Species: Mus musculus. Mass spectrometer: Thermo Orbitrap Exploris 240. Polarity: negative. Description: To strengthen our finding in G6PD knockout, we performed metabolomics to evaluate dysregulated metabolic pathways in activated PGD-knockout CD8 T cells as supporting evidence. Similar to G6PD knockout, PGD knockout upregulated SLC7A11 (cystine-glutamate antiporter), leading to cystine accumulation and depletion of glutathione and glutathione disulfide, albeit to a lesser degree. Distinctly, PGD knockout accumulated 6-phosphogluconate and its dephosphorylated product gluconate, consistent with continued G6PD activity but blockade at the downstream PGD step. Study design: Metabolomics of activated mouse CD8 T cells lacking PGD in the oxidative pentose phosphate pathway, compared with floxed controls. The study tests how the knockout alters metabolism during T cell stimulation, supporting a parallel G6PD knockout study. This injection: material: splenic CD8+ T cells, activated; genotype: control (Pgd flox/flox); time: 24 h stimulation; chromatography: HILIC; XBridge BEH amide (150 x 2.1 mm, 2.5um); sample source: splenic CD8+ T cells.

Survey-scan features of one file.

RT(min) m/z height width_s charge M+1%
12.53 285.095 5.2e4 10 - -
12.53 358.113 4.6e4 12 - -
12.53 324.025 4.3e4 14 - -
12.53 258.060 3.6e4 8 - -
12.55 128.035 3.0e5 7 1 4
12.55 196.073 1.5e5 10 1 8
12.55 261.053 1.1e5 13 1 9
12.55 249.053 7.1e4 10 - -
12.55 417.150 5.0e4 9 1 17
12.58 125.900 2.5e5 14 - -
12.60 156.030 1.6e5 10 1 6
12.60 129.020 1.5e5 13 1 4
12.62 259.091 1.0e5 23 1 8
12.65 170.044 2.5e5 28 1 4
12.65 173.093 1.5e5 6 - -
12.65 158.043 4.1e4 31 - -
12.67 103.004 3.2e5 4 - -
12.67 271.092 2.6e5 23 1 9
12.67 298.115 2.0e5 22 1 10
12.67 283.092 1.7e5 24 1 10
12.67 310.115 1.3e5 25 1 12
12.67 261.109 7.8e4 16 1 10
12.67 293.073 5.2e4 24 - -
12.67 226.039 3.6e4 25 - -
12.67 306.013 3.6e4 31 - -
12.70 130.061 2.6e5 11 - -
12.70 152.002 1.2e5 20 - -
12.70 200.054 7.5e4 29 - -
12.72 123.902 5.0e5 6 - -
12.72 134.895 4.4e5 4 - -
12.72 125.900 3.5e5 10 - -
12.72 96.970 3.4e5 4 - -
12.72 101.025 2.7e5 28 - -
12.72 212.054 2.5e5 17 - -
12.72 134.865 1.9e5 6 - -
12.72 132.868 1.8e5 13 - -
12.72 215.033 1.6e5 10 - -
12.72 136.892 1.4e5 6 - -
12.72 208.935 8.0e4 9 - -
12.72 188.010 6.9e4 10 - -
12.72 250.982 5.3e4 9 - -
12.72 166.028 4.8e4 6 - -
12.72 217.030 4.3e4 10 - -
12.72 136.863 4.2e4 6 - -
12.72 257.078 3.5e4 9 - -
12.74 121.030 3.4e5 44 - -
12.74 164.039 2.1e5 13 - -
12.74 231.062 1.3e5 9 1 9
12.77 94.981 6.4e5 10 - -
12.77 304.017 1.4e5 23 - -
12.77 283.102 1.2e5 13 1 8
12.77 271.102 8.0e4 13 - -
12.77 194.049 7.1e4 12 - -
12.77 334.064 5.9e4 23 - -
12.77 152.044 4.7e4 12 - -
12.79 173.093 3.7e5 12 1 6
12.79 130.061 2.4e5 9 1 4
12.82 261.073 8.0e4 8 - -
12.84 172.958 3.5e5 13 - -
12.84 160.025 2.1e5 6 1 4
12.84 292.017 1.9e5 23 - -
12.84 214.033 7.3e4 26 - -
12.84 243.062 5.6e4 6 - -
12.84 143.916 4.3e4 10 - -
12.84 221.031 4.3e4 72 - -
12.87 194.906 5.5e5 7 - -
12.87 125.900 3.1e5 7 - -
12.87 212.054 2.4e5 11 - -
12.87 267.012 7.0e4 13 - -
12.87 115.003 6.5e4 6 - -
12.87 233.103 5.7e4 29 - -
12.87 263.114 4.2e4 43 - -
12.87 222.036 3.7e4 29 - -
12.89 123.902 4.4e5 12 - -
12.89 134.895 1.8e5 6 - -
12.89 96.970 1.5e5 6 - -
12.89 234.976 9.5e4 87 - -
12.89 136.892 4.5e4 9 - -
12.89 204.971 3.7e4 15 - -
12.91 135.019 2.1e5 4 1 10
12.91 193.035 9.6e4 9 - -
12.91 252.047 6.2e4 34 - -
12.93 99.006 2.1e5 48 - -
12.93 404.056 1.1e5 8 1 14
12.93 220.119 7.6e4 9 - -
12.93 664.118 3.8e4 5 - -
12.95 236.999 1.0e5 7 - -
12.95 285.095 8.5e4 6 1 10
12.95 154.996 6.1e4 7 - -
12.95 146.082 5.0e4 7 - -
12.95 311.000 4.3e4 5 - -
12.95 236.971 4.3e4 26 - -
12.95 215.017 3.6e4 6 - -
12.97 94.981 6.0e5 59 - -
12.97 71.014 4.0e5 11 1 6
12.97 289.018 2.5e5 6 1 9
12.97 159.077 1.2e5 10 - -
12.97 227.690 1.0e5 6 - -
12.97 641.091 6.6e4 20 1 31
12.97 267.072 3.6e4 11 - -
12.97 314.946 3.5e4 58 - -
12.99 202.079 2.8e5 13 1 16
12.99 215.937 1.3e5 10 - -
12.99 73.030 1.3e5 31 - -
12.99 72.993 1.2e5 16 - -
12.99 232.939 1.1e5 7 - -
12.99 331.948 1.1e5 6 - -
12.99 374.977 9.9e4 5 - -
12.99 330.992 6.1e4 11 - -
12.99 307.140 5.0e4 49 - -
13.02 275.022 4.9e5 7 1 9
13.02 133.018 3.0e5 5 1 6
13.02 302.045 2.3e5 6 1 13
13.02 205.072 1.7e5 46 - -
13.02 274.025 1.2e5 7 - -
13.02 133.019 1.1e5 13 1 17
13.02 438.081 9.1e4 7 - -
13.02 522.032 8.6e4 5 - -
13.02 376.974 5.6e4 5 - -
13.02 250.031 5.3e4 5 - -
13.02 544.014 3.9e4 4 - -
13.04 168.028 4.9e5 4 1 7
13.04 314.965 2.1e5 5 1 8
13.04 235.992 2.0e5 18 - -
13.04 308.992 1.3e5 7 - -
13.04 452.095 8.7e4 13 1 21
13.04 260.058 6.3e4 7 - -
13.04 313.969 5.0e4 7 - -
13.04 321.064 4.4e4 7 - -
13.04 524.028 4.4e4 5 - -
13.04 327.002 3.6e4 6 - -
13.06 102.056 7.1e5 4 1 4
13.06 304.061 7.0e5 29 1 9
13.06 101.024 2.2e5 22 - -
13.06 347.999 2.0e5 11 1 12
13.06 279.035 1.4e5 18 - -
13.06 331.072 1.4e5 19 1 13
13.06 227.693 1.3e5 14 - -
13.06 245.971 1.1e5 10 - -
13.06 386.032 9.6e4 7 - -
13.06 324.094 7.1e4 9 - -
13.06 249.098 5.4e4 30 - -
13.06 484.115 5.0e4 9 - -
13.06 365.080 3.8e4 7 - -
13.06 133.004 3.8e4 13 - -
13.08 293.099 3.2e5 9 1 16
13.08 349.017 3.2e5 6 1 9
13.08 228.049 3.0e5 9 1 8
13.08 261.987 2.7e5 7 1 9
13.08 403.554 2.3e5 7 1 15
13.08 354.011 2.2e5 6 - -
13.08 331.055 1.2e5 9 - -
13.08 147.043 1.2e5 6 - -
13.08 356.009 7.5e4 6 - -
13.08 221.983 5.7e4 7 - -
13.08 244.014 5.1e4 7 - -
13.08 276.998 4.4e4 7 - -
13.08 243.976 3.9e4 9 - -
13.08 222.991 3.7e4 7 - -
13.10 127.051 3.8e5 10 1 4
13.10 71.014 2.9e5 8 - -
13.10 227.691 1.4e5 7 - -
13.10 348.033 1.2e5 6 1 13
13.10 353.027 8.0e4 7 - -
13.10 264.966 5.8e4 6 - -
13.10 396.198 4.9e4 9 - -
13.10 331.047 4.0e4 9 - -
13.10 392.989 3.7e4 9 - -
13.12 314.097 3.2e5 10 1 14
13.12 337.063 2.2e5 10 1 13
13.12 183.971 1.1e5 10 - -
13.12 506.098 3.6e4 9 - -
13.14 112.937 1.1e5 6 - -
13.14 167.044 8.1e4 17 - -
13.14 246.987 7.6e4 10 - -
13.16 301.066 3.7e5 5 1 8
13.16 113.036 2.3e5 12 - -
13.16 227.065 1.8e5 14 - -
13.16 335.003 1.2e5 5 - -
13.16 313.113 5.5e4 10 - -
13.16 145.058 5.4e4 7 - -
13.16 173.045 4.6e4 18 - -
13.16 213.049 4.4e4 15 - -
13.16 336.999 3.7e4 5 - -
13.18 246.043 3.8e5 8 1 7
13.18 146.065 2.7e5 9 - -
13.18 132.033 1.0e5 10 - -
13.18 132.027 8.6e4 8 - -
13.18 245.046 8.1e4 8 - -
13.18 72.009 4.8e4 11 - -
13.18 312.937 4.5e4 8 - -
13.18 323.048 4.5e4 7 - -
13.18 262.982 3.9e4 9 - -
13.18 162.893 3.5e4 9 - -
13.18 299.097 3.5e4 9 - -
13.20 88.040 5.4e5 13 - -
13.20 219.563 2.5e5 5 2 16
13.20 440.132 1.9e5 5 1 20
13.20 300.082 1.9e5 8 1 7
13.20 334.019 1.8e5 8 1 11
13.20 186.038 4.2e4 11 - -
13.23 287.050 6.6e5 8 1 8
13.23 121.030 3.4e5 7 - -
13.23 292.993 1.6e5 10 1 7
13.23 320.004 1.2e5 10 1 8
13.23 114.020 9.6e4 13 - -
13.23 337.035 7.7e4 11 1 10
13.23 154.012 6.5e4 10 - -
13.23 286.066 6.4e4 8 - -
13.23 201.099 5.2e4 8 - -
13.23 248.969 4.8e4 13 - -
13.23 160.062 4.7e4 7 - -
13.23 442.068 4.7e4 7 - -
13.25 320.988 5.9e5 10 1 9
13.25 231.956 9.4e4 7 - -
13.25 214.033 9.1e4 11 - -
13.25 378.974 8.8e4 15 1 11
13.25 265.068 6.9e4 8 - -
13.25 342.968 6.1e4 7 - -
13.25 424.048 4.9e4 8 - -
13.25 309.032 4.7e4 7 - -
13.27 125.900 2.7e5 10 - -
13.27 222.135 1.1e5 25 - -
13.27 132.034 9.7e4 10 - -
13.27 251.964 9.4e4 18 - -
13.27 143.976 7.9e4 7 - -
13.27 343.068 5.4e4 7 - -
13.27 203.067 4.6e4 8 - -
13.30 606.075 6.3e5 7 1 35
13.30 302.534 2.7e5 5 2 40
13.30 608.081 2.6e5 7 1 34
13.30 251.980 2.4e5 12 - -
13.30 116.072 1.6e5 17 - -
13.30 229.998 1.1e5 5 - -
13.30 303.537 1.0e5 7 2 31
13.30 110.985 5.8e4 8 - -
13.30 353.076 3.7e4 8 - -
13.32 129.019 5.0e5 8 - -
13.32 419.054 1.8e5 7 - -
13.32 346.054 8.2e4 9 1 18
13.32 320.056 7.7e4 18 - -
13.32 344.004 6.8e4 9 - -
13.32 418.954 4.1e4 6 - -
13.34 196.931 3.8e5 6 - -
13.34 195.927 3.5e5 6 - -
13.34 285.917 3.3e5 6 - -
13.34 98.964 2.3e5 5 - -
13.34 97.959 2.2e5 6 - -
13.34 314.877 2.1e5 6 - -
13.34 254.894 1.8e5 5 - -
13.34 176.917 1.6e5 4 - -
13.34 287.913 1.3e5 5 - -
13.34 178.963 1.2e5 6 - -
13.34 383.883 1.1e5 6 - -
13.34 179.883 6.9e4 5 - -
13.34 343.904 6.3e4 6 - -
13.34 118.942 6.0e4 6 - -
13.34 218.905 5.9e4 6 - -
13.34 866.355 5.5e4 7 2 96
13.34 385.879 5.0e4 5 - -
13.34 232.883 4.7e4 6 - -
13.34 187.025 4.6e4 6 - -
13.34 387.034 4.6e4 6 - -
13.34 175.937 4.2e4 8 - -
13.34 176.933 3.9e4 6 - -
13.36 111.009 4.6e5 6 1 7
13.36 168.991 2.0e5 5 - -
13.36 336.859 9.7e4 6 - -
13.36 312.016 8.1e4 5 - -
13.36 452.030 7.1e4 6 - -
13.36 91.031 6.5e4 37 - -
13.36 189.052 4.6e4 8 - -
13.38 255.233 7.1e5 5 1 14
13.38 266.958 7.0e5 5 - -
13.38 123.902 5.4e5 27 - -
13.38 283.264 5.1e5 5 1 17
13.38 130.088 3.4e5 47 1 5
13.38 354.061 2.8e5 13 - -
13.38 174.088 1.4e5 10 - -
13.38 268.974 1.4e5 5 - -
13.38 307.954 1.1e5 30 1 22
13.38 268.965 6.8e4 5 - -
13.38 227.690 6.3e4 14 - -
13.38 284.969 3.6e4 5 - -
13.41 242.080 4.6e5 7 1 6
13.41 171.007 4.0e5 8 - -
13.41 305.959 2.6e5 29 - -
13.41 389.050 1.8e5 7 1 11
13.41 268.916 1.7e5 7 - -
13.41 131.083 1.1e5 10 - -
13.41 318.096 8.3e4 8 - -
13.41 270.925 4.8e4 7 - -
13.41 326.979 4.5e4 5 - -
13.41 389.132 4.2e4 8 - -
13.41 303.012 4.2e4 5 - -
13.43 96.969 4.5e5 7 - -
13.43 125.900 3.9e5 5 - -
13.43 155.002 2.1e5 44 - -
13.43 229.012 9.6e4 21 - -
13.43 210.029 7.2e4 7 - -
13.43 175.025 6.2e4 7 - -
13.43 139.040 6.0e4 7 - -
13.43 132.868 5.7e4 14 - -
13.43 134.895 5.4e4 14 - -
13.43 302.028 5.3e4 7 - -
13.43 89.026 4.5e4 9 - -
13.45 565.048 7.1e5 7 1 33
13.45 567.055 3.0e5 7 1 25
13.45 236.988 2.8e5 9 1 4
13.45 313.045 2.1e5 7 1 31
13.45 164.012 1.1e5 7 - -
13.45 159.078 8.0e4 7 - -
13.45 274.105 6.7e4 9 - -
13.45 314.966 6.0e4 7 - -
13.45 235.992 5.9e4 9 - -
13.45 143.976 4.9e4 9 - -
13.45 272.000 4.7e4 21 - -
13.45 247.843 3.6e4 28 - -
13.48 194.906 7.4e5 12 - -
13.48 116.929 3.3e5 22 - -
13.48 125.900 3.0e5 19 - -
13.48 195.906 1.0e5 12 - -
13.48 143.916 9.9e4 17 - -
13.48 236.953 9.6e4 12 - -
13.48 287.050 9.5e4 9 - -
13.48 272.883 6.7e4 12 - -
13.48 231.956 5.6e4 9 - -
13.48 154.012 4.5e4 12 - -
13.50 191.056 1.2e5 14 1 7
13.50 173.045 9.7e4 14 - -
13.50 236.015 7.9e4 11 - -
13.50 347.038 4.8e4 14 - -
13.53 112.040 5.7e4 18 - -
13.53 629.135 5.1e4 5 - -
13.56 662.103 4.3e5 8 1 29
13.56 338.067 3.8e5 8 1 10
13.56 247.057 1.2e5 8 - -
13.56 540.054 7.9e4 7 1 22
13.56 229.047 6.3e4 8 - -
13.56 300.049 5.4e4 15 - -
13.56 244.952 4.3e4 8 - -
13.58 333.060 3.7e5 6 - -
13.58 99.006 2.0e5 17 - -
13.58 172.958 1.4e5 13 - -
13.58 120.013 7.0e4 9 - -
13.58 260.999 6.1e4 6 - -
13.58 177.040 3.5e4 25 - -
13.61 337.083 4.3e5 8 1 9
13.61 147.030 2.0e5 12 1 6
13.61 78.959 1.7e5 10 - -
13.61 294.994 1.3e5 6 - -
13.61 205.035 9.5e4 15 - -
13.64 193.026 7.2e5 6 - -
13.64 121.030 4.8e5 58 - -
13.64 75.009 9.3e4 33 - -
13.64 210.992 8.3e4 9 - -
13.64 230.007 6.4e4 10 - -
13.64 261.059 5.3e4 8 - -
13.64 191.010 4.7e4 10 - -
13.64 284.268 4.4e4 11 - -
13.64 337.041 4.0e4 6 - -
13.64 191.031 3.5e4 11 - -
13.66 87.009 3.5e5 20 - -
13.66 166.975 3.1e5 12 - -
13.66 161.046 2.6e5 9 - -
13.66 445.052 2.3e5 6 1 18
13.66 282.953 1.4e5 4 - -
13.66 154.975 1.3e5 9 - -
13.66 296.983 1.1e5 4 - -
13.66 191.024 1.0e5 13 - -
13.66 377.011 9.7e4 6 - -
13.66 225.062 9.1e4 9 - -
13.66 179.051 8.1e4 7 - -
13.66 266.968 6.8e4 7 - -
13.66 96.963 6.8e4 4 - -
13.66 284.911 6.7e4 10 - -
13.66 191.012 6.5e4 11 - -
13.66 179.052 5.6e4 6 - -
13.66 299.015 5.0e4 7 - -
13.66 179.060 4.7e4 7 - -
13.66 196.976 4.5e4 6 - -
13.66 266.900 4.4e4 11 - -
13.69 314.906 2.7e5 19 - -
13.69 289.033 2.4e5 9 1 12
13.69 412.881 2.1e5 19 - -
13.69 282.963 1.9e5 7 - -
13.69 158.925 1.3e5 7 - -
13.69 174.988 9.4e4 7 - -
13.69 510.859 7.2e4 14 - -
13.69 179.061 6.2e4 6 - -
13.69 264.952 6.0e4 11 - -
13.69 523.999 5.3e4 8 - -
13.69 78.961 4.9e4 11 - -
13.69 387.009 4.4e4 7 - -
13.69 285.927 4.3e4 12 - -
13.69 308.956 3.7e4 11 - -
13.69 252.952 3.6e4 6 - -
13.71 390.899 4.7e5 11 - -
13.71 178.973 4.4e5 30 - -
13.71 216.928 3.7e5 14 - -
